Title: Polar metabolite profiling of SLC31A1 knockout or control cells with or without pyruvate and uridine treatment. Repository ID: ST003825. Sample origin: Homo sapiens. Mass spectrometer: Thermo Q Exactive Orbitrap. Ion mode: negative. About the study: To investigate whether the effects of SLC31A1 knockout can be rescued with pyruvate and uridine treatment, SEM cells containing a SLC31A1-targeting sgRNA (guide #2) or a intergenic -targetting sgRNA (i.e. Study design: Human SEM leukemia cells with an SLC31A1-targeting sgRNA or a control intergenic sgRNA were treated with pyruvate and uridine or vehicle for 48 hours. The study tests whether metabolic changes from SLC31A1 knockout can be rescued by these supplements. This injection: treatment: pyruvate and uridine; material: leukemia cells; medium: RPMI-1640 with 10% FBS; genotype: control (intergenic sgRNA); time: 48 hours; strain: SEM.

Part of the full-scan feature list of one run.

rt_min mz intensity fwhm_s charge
11.84 134.047 1.1e5 26 -
11.84 419.084 9.9e4 16 -
11.84 479.068 9.6e4 21 -
11.86 136.994 1.4e6 18 1
11.86 135.986 9.0e5 17 -
11.86 110.991 8.4e5 18 -
11.86 87.009 6.5e5 6 -
11.86 244.046 5.7e5 9 1
11.86 124.994 5.0e5 18 -
11.86 294.994 3.8e5 6 -
11.86 154.047 3.5e5 11 -
11.86 107.991 3.3e5 18 -
11.86 212.989 3.1e5 14 -
11.86 193.024 2.7e5 15 -
11.86 197.959 2.5e5 6 -
11.86 351.057 2.0e5 14 1
11.86 119.035 1.6e5 224 -
11.86 126.986 1.3e5 12 -
11.86 138.002 1.1e5 63 -
11.86 458.903 1.0e5 15 -
11.86 257.981 9.9e4 6 -
11.86 293.997 8.8e4 12 -
11.86 288.918 8.5e4 5 -
11.86 407.028 7.1e4 5 -
11.89 198.986 1.1e6 15 -
11.89 151.994 1.1e6 14 1
11.89 168.984 2.2e5 20 -
11.89 98.490 2.2e5 17 -
11.89 305.063 1.4e5 11 -
11.89 164.018 1.2e5 20 -
11.89 424.083 1.1e5 5 -
11.89 164.035 9.7e4 9 -
11.89 108.045 9.3e4 8 -
11.89 449.094 9.3e4 13 -
11.89 230.986 8.0e4 5 -
11.89 359.061 7.1e4 5 -
11.91 207.015 1.3e6 12 -
11.91 128.035 1.2e6 215 -
11.91 125.007 8.2e5 18 -
11.91 197.999 5.5e5 15 -
